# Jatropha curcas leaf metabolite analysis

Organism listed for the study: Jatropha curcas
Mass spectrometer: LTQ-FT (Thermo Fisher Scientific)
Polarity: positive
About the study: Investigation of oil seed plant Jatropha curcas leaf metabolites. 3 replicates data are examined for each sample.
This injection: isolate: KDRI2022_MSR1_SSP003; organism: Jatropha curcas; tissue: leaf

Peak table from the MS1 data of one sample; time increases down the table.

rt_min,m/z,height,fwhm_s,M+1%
26.76,451.124,1.7e5,20,23
26.76,380.032,4.5e4,34,21
26.82,622.177,4.6e4,10,33
26.82,605.151,4.5e4,10,27
26.82,627.133,4.5e4,12,21
27.12,235.181,9.2e4,6,16
27.29,565.156,1.6e6,10,28
27.29,587.138,6.7e5,13,25
27.29,565.134,2.9e5,10,23
27.29,1151.286,1.6e5,9,60
27.29,1129.305,1.1e5,9,53
27.29,587.129,1.0e5,13,-
27.29,587.114,9.4e4,13,25
27.29,282.572,8.9e4,7,-
27.29,282.578,6.6e4,12,17
27.29,343.081,5.8e4,9,34
27.29,309.998,4.2e4,9,-
27.29,649.108,4.1e4,15,49
27.29,282.576,4.1e4,12,28
27.29,866.204,4.0e4,7,111
27.29,282.581,3.7e4,10,19
27.29,293.569,3.4e4,13,-
27.29,293.563,2.5e4,9,19
27.29,1173.430,2.3e4,12,89
27.32,584.129,1.5e5,10,75
27.32,377.042,2.6e4,12,-
27.34,587.149,3.6e4,13,13
27.39,376.038,1.7e5,49,-
27.39,235.181,1.0e5,6,-
27.39,380.032,5.0e4,18,-
27.47,309.998,4.8e4,25,-
27.57,380.032,4.7e4,13,-
27.60,235.181,7.4e4,6,-
27.73,235.181,8.7e4,6,-
27.81,235.181,1.1e5,36,-
27.84,376.038,1.9e5,31,11
27.84,309.998,4.6e4,16,11
27.94,536.228,2.8e4,16,23
28.02,565.156,6.3e4,14,26
28.02,587.138,4.6e4,13,20
28.07,579.150,3.8e4,13,33
28.15,649.269,1.3e5,11,34
28.15,644.313,8.4e4,9,27
28.15,649.240,2.5e4,9,32
28.20,285.058,3.2e4,6,25
28.20,271.188,2.3e4,47,-
28.22,308.002,3.3e4,7,-
28.25,449.108,1.1e6,10,27
28.25,449.094,2.0e5,10,21
28.25,919.192,1.8e5,10,48
28.25,235.181,1.1e5,26,10
28.25,919.171,4.2e4,10,55
28.25,224.550,3.8e4,7,25
28.25,919.136,3.8e4,10,47
28.27,471.090,3.3e5,10,23
28.27,468.082,1.1e5,10,53
28.27,308.001,5.8e4,9,10
28.27,380.032,5.0e4,18,26
28.27,285.058,4.5e4,8,-
28.27,471.075,4.4e4,13,21
28.27,935.157,4.3e4,10,44
28.27,692.132,4.1e4,9,78
28.27,533.061,4.0e4,15,17
28.27,377.042,3.9e4,10,-
28.27,224.551,3.8e4,6,22
28.27,536.228,3.0e4,7,-
28.27,1057.383,2.7e4,12,52
28.27,1367.291,2.5e4,7,74
28.27,379.039,2.5e4,12,-
28.27,271.189,2.3e4,18,18
28.71,235.181,1.0e5,4,-
28.71,309.998,4.8e4,14,-
28.73,380.032,5.2e4,20,-
28.76,449.108,8.8e5,12,26
28.76,376.038,1.8e5,71,-
28.76,449.095,1.7e5,12,21
28.76,449.104,1.3e5,12,27
28.76,919.192,9.5e4,9,50
28.76,533.061,9.2e4,13,13
28.76,897.210,6.5e4,9,38
28.76,224.551,3.4e4,7,-
28.76,224.555,2.5e4,10,17
28.76,981.163,2.4e4,10,53
28.78,224.550,2.5e4,12,-
28.99,235.181,9.3e4,7,-
29.04,309.998,3.8e4,9,-
29.08,380.032,4.7e4,36,21
29.11,377.042,3.5e4,51,-
29.11,379.039,2.4e4,54,12
29.35,235.181,1.1e5,42,-
29.48,380.032,5.1e4,29,-
29.48,309.998,4.2e4,19,13
29.48,377.042,3.5e4,38,-
29.48,379.039,2.5e4,17,-
29.54,235.181,9.0e4,13,18
29.70,379.039,2.7e4,21,-
30.01,469.354,2.3e4,45,-
30.04,376.038,2.1e5,13,19
30.04,235.181,1.2e5,45,16
30.04,309.998,5.6e4,11,11
30.04,380.032,5.0e4,17,25
30.04,379.039,2.7e4,15,-
30.07,235.178,6.2e4,47,-
30.10,552.223,2.3e4,12,20
30.13,309.998,3.7e4,8,-
30.26,235.181,9.1e4,7,-
30.32,376.038,1.7e5,18,-
30.32,379.039,2.4e4,19,-
30.41,665.252,2.3e4,11,-
30.44,665.263,1.2e5,11,19
30.44,660.308,7.5e4,11,40
30.44,625.270,3.9e4,11,23
30.52,552.223,6.2e4,14,25
30.52,380.032,5.6e4,24,-
30.60,216.553,9.6e4,7,-
30.62,433.113,2.3e6,11,13
30.62,433.101,4.8e5,11,23
30.62,433.109,3.2e5,11,13
30.62,376.038,2.0e5,18,-
30.62,216.554,1.3e5,8,-
30.62,887.202,1.2e5,11,59
30.62,216.557,9.7e4,8,-
30.62,517.066,7.9e4,14,33
30.62,865.220,6.5e4,10,47
30.62,216.556,5.9e4,13,16
30.62,1319.307,5.6e4,8,61
30.62,949.173,4.9e4,11,45
30.62,668.140,4.7e4,8,53
30.62,1297.325,4.6e4,8,78
30.62,434.123,4.1e4,10,9
30.62,887.183,3.1e4,11,57
30.62,887.150,3.1e4,11,53
30.62,1041.387,3.0e4,14,80
30.62,884.194,2.9e4,8,90
30.62,903.167,2.3e4,10,60
30.71,216.558,4.0e4,13,17
30.78,487.215,2.1e5,12,20
30.78,482.260,1.1e5,10,21
30.78,487.209,2.9e4,10,-
30.78,487.199,2.6e4,12,20
30.86,377.041,2.9e4,7,9
30.88,235.181,9.1e4,6,16
30.96,377.042,3.3e4,22,8
30.99,380.032,4.2e4,8,-
30.99,617.148,3.7e4,8,21
30.99,595.142,2.4e4,8,40
31.01,595.166,1.6e5,9,39
31.01,455.092,4.6e4,25,-
31.09,434.116,3.3e5,6,-
31.09,216.553,9.6e4,7,30
31.09,277.060,3.1e4,14,-
31.09,397.091,2.4e4,7,-
31.13,415.102,4.6e4,5,-
31.16,433.113,2.5e6,11,22
31.16,433.101,5.4e5,11,24
31.16,887.202,4.3e5,12,50
31.16,433.109,3.5e5,11,14
31.16,455.095,3.1e5,17,26
31.16,376.038,1.7e5,38,-
31.16,216.553,1.5e5,10,20
31.16,668.140,1.2e5,12,63
31.16,452.087,1.1e5,12,53
31.16,887.150,1.1e5,11,48
31.16,887.183,1.1e5,11,58
31.16,216.557,1.0e5,8,-
31.16,884.194,5.2e4,10,121
31.16,1319.307,5.2e4,8,66
31.16,455.081,5.1e4,17,19
31.16,313.071,5.0e4,7,16
31.16,434.123,4.7e4,8,11
31.16,1041.388,4.6e4,15,71
31.16,216.558,4.5e4,17,26
31.16,397.092,3.7e4,7,-
31.16,1335.272,3.5e4,11,62
31.16,1100.246,3.0e4,8,98
31.16,668.129,2.3e4,12,41
31.18,216.555,6.3e4,15,19
31.18,903.167,5.5e4,15,45
31.18,271.188,3.0e4,39,24
31.18,217.054,2.9e4,5,-
31.18,379.039,2.4e4,19,-
31.25,216.558,3.9e4,7,-
31.27,517.066,3.3e4,18,27
31.27,519.242,2.3e4,20,-
31.35,235.181,9.2e4,10,-
31.37,469.354,2.3e4,9,-
31.40,376.038,2.1e5,6,20
31.40,380.032,6.0e4,39,22
31.40,379.039,3.0e4,12,10
31.42,235.180,1.1e5,16,16
31.75,376.038,1.9e5,29,-
31.75,235.181,1.0e5,7,-
31.75,469.354,2.4e4,28,-
31.78,449.108,7.6e4,10,24
31.81,309.999,3.3e4,7,18
31.86,559.243,4.5e4,9,28
31.99,376.038,1.9e5,12,18
31.99,309.998,4.8e4,7,13
31.99,469.354,2.3e4,27,-
32.01,235.181,1.1e5,50,-
32.17,380.032,6.0e4,39,-
32.17,379.039,2.9e4,39,-
32.23,309.998,4.3e4,7,16
32.46,235.181,8.6e4,8,-
32.46,309.999,4.0e4,12,-
32.57,376.038,2.2e5,15,20
32.57,379.039,2.9e4,17,-
32.60,235.181,1.2e5,37,-
32.60,380.032,6.6e4,11,17
32.60,235.178,5.7e4,67,-
32.84,380.032,6.8e4,9,21
32.84,379.039,3.2e4,25,-
32.84,271.188,2.3e4,53,-
32.90,235.181,1.2e5,23,-
32.96,376.038,2.2e5,35,-
32.96,235.181,1.0e5,13,-
32.96,380.032,6.0e4,14,-
32.99,271.188,2.4e4,9,-
33.08,309.998,4.5e4,9,-
33.08,377.042,3.9e4,29,-
33.20,380.032,5.5e4,12,-
33.20,309.998,4.5e4,12,-
33.20,379.039,2.6e4,24,-
33.28,463.218,3.2e4,11,23
33.31,503.210,1.3e5,11,21
33.31,498.255,1.1e5,11,22
33.44,376.038,1.8e5,22,-
33.44,289.586,5.5e4,12,-
33.44,380.032,5.3e4,21,21
33.46,579.171,1.2e6,12,26
33.46,579.149,1.9e5,12,24
33.46,1157.336,1.3e5,9,57
33.46,601.153,1.3e5,14,27
33.46,598.145,3.3e4,8,-
33.46,289.589,2.6e4,12,23
33.46,601.129,2.3e4,14,-
33.49,289.580,4.2e4,11,23
33.49,1179.318,3.8e4,9,54
33.51,704.151,2.9e4,14,31
33.64,308.001,3.5e4,10,22
33.83,309.998,5.0e4,18,-
33.87,376.038,2.0e5,21,-
33.87,235.181,1.2e5,92,-
33.87,379.039,2.5e4,12,-
34.06,377.042,3.5e4,47,-
34.16,601.254,2.4e4,9,-
34.25,235.181,8.4e4,7,-
34.34,380.032,5.9e4,28,22
34.34,309.998,4.7e4,33,11
34.46,449.108,2.7e4,9,23
34.52,433.113,4.4e4,9,22
34.61,376.038,2.0e5,55,-
34.61,380.032,5.6e4,16,21
34.67,379.039,2.9e4,55,11
34.79,309.998,4.8e4,16,-
34.82,633.274,3.2e4,15,18
34.98,308.001,4.2e4,10,-
35.04,377.042,3.7e4,14,-
35.11,235.181,1.2e5,45,20
35.11,1030.465,4.1e4,12,43
35.15,271.188,2.5e4,61,17
35.18,376.038,2.2e5,25,-
35.18,235.181,1.3e5,8,18
35.18,309.998,5.7e4,10,12
35.18,609.272,4.4e4,1452,-
35.27,587.304,4.8e4,11,28
35.27,582.349,2.7e4,9,32
35.31,609.281,3.8e5,759,38
35.31,378.035,1.9e5,516,17
35.31,810.416,1.6e5,79,89
35.31,609.256,6.3e4,646,43
35.31,308.001,6.0e4,31,13
35.31,376.029,5.2e4,1035,-
35.31,378.025,4.1e4,763,-
35.31,810.373,3.9e4,336,85
35.31,810.400,3.6e4,509,52
35.31,469.354,3.3e4,113,31
35.31,378.032,2.8e4,808,-
35.34,1046.460,3.6e4,10,35
35.57,376.038,2.0e5,43,-
35.57,379.039,2.8e4,10,-
35.57,609.294,2.6e4,115,26
35.84,377.042,3.6e4,22,-
35.92,235.181,1.2e5,7,-
36.16,380.032,6.2e4,12,21
36.16,377.042,4.0e4,36,-
36.16,811.921,2.2e4,110,-
36.19,235.181,1.5e5,33,-
36.19,309.998,5.3e4,41,-
36.22,471.220,4.7e4,9,17
36.25,466.265,3.8e4,17,17
36.25,379.039,3.0e4,34,-
36.30,236.184,2.7e4,86,-
36.34,854.440,5.1e4,10,46
36.34,859.395,4.4e4,10,44
36.37,380.032,5.7e4,17,-
36.61,271.188,2.4e4,16,-
36.64,376.038,2.1e5,36,-
36.64,380.032,5.9e4,9,21
36.64,309.998,5.5e4,12,-
36.73,379.039,2.9e4,25,-
36.76,870.434,4.9e4,10,43
36.76,875.390,4.9e4,10,58
36.93,377.042,3.5e4,16,-
36.96,308.001,4.1e4,10,20
37.10,376.038,2.2e5,12,-
37.10,469.354,4.0e4,140,-
37.10,271.188,2.4e4,28,-
37.13,235.181,1.4e5,81,15
37.13,235.177,7.0e4,57,-
37.13,380.032,6.2e4,16,-
37.16,810.902,3.3e4,682,-
37.16,379.039,2.6e4,12,18
37.23,891.385,2.8e4,8,32
37.23,886.430,2.3e4,8,-
37.33,505.254,2.8e4,55,-
37.46,376.038,1.7e5,10,-
37.46,483.272,2.7e4,53,26
37.46,379.039,2.3e4,16,-
37.53,235.181,1.1e5,8,-
37.67,235.181,1.2e5,8,-
37.67,742.387,3.1e4,12,31
37.70,376.038,1.6e5,12,22
37.74,692.386,8.7e4,10,40
37.74,697.342,7.7e4,10,44
37.74,639.338,5.8e4,10,28
37.74,308.001,5.0e4,8,15
37.74,713.336,2.3e4,10,-
37.77,380.032,6.1e4,41,-
37.77,379.039,3.1e4,23,-
37.77,729.368,2.9e4,8,37
37.77,724.413,2.9e4,8,46
37.97,309.998,4.1e4,8,-
38.27,713.336,1.5e5,9,27
38.27,708.381,1.5e5,9,41
38.27,380.032,5.5e4,19,-
38.27,655.333,4.2e4,9,50
38.27,673.344,2.4e4,9,41
38.27,708.347,2.4e4,9,41
38.27,713.303,2.3e4,9,31
38.27,708.369,2.3e4,15,48
38.29,713.323,2.7e4,9,21
38.29,365.154,2.6e4,5,-
38.35,377.042,4.4e4,26,-
38.38,715.352,6.9e4,9,33
38.38,710.397,6.5e4,9,25
38.38,675.359,4.5e4,9,28
38.45,235.181,1.4e5,8,17
38.45,564.338,3.3e4,10,29
38.45,569.294,2.7e4,10,28
38.45,379.039,2.6e4,34,-
38.58,235.181,1.1e5,8,-
38.68,309.998,4.0e4,8,-
38.82,726.392,1.3e5,8,31
38.82,235.181,1.1e5,8,-
38.82,731.347,9.4e4,8,33
38.82,691.355,4.9e4,8,23
38.82,724.376,4.5e4,10,36
38.82,729.331,3.7e4,10,37
38.82,673.344,3.6e4,8,38
38.82,726.356,2.9e4,8,29
38.82,731.311,2.4e4,8,-
38.82,713.336,2.3e4,10,-
38.89,380.032,4.6e4,8,-
38.92,376.038,1.6e5,8,20
38.99,235.181,1.5e5,98,-
38.99,379.039,3.2e4,25,-
39.20,585.289,4.4e4,10,21
39.20,580.333,3.8e4,10,38
39.27,376.038,1.4e5,10,-
39.59,551.283,4.8e4,10,25
39.59,529.301,4.0e4,8,35
39.59,309.998,3.6e4,8,17
39.59,546.328,3.4e4,10,34
39.61,376.038,1.4e5,10,-
39.81,376.038,1.4e5,17,21
39.81,380.032,3.9e4,10,-
39.85,309.998,4.8e4,16,-
39.94,235.181,1.2e5,42,18
39.94,380.032,3.8e4,12,-
40.00,675.267,2.3e4,9,30
40.08,671.326,2.9e4,10,-
40.08,666.370,2.5e4,10,49
40.11,376.038,1.6e5,27,-
40.11,520.340,8.5e4,25,33
40.14,235.181,1.1e5,30,-
40.14,309.998,4.7e4,36,-
40.23,377.042,3.1e4,22,-
40.27,553.299,1.0e5,11,29
40.27,513.306,8.5e4,11,23
40.27,548.343,3.8e4,11,24
40.59,235.181,1.2e5,43,-
40.59,308.001,4.9e4,8,-
40.59,377.042,3.1e4,29,-
40.59,469.354,2.4e4,144,35
40.66,564.338,1.9e5,11,26
40.66,529.301,3.4e4,15,34
40.66,569.272,2.4e4,11,18
40.70,569.294,1.2e5,11,29
40.70,511.291,2.6e4,13,35
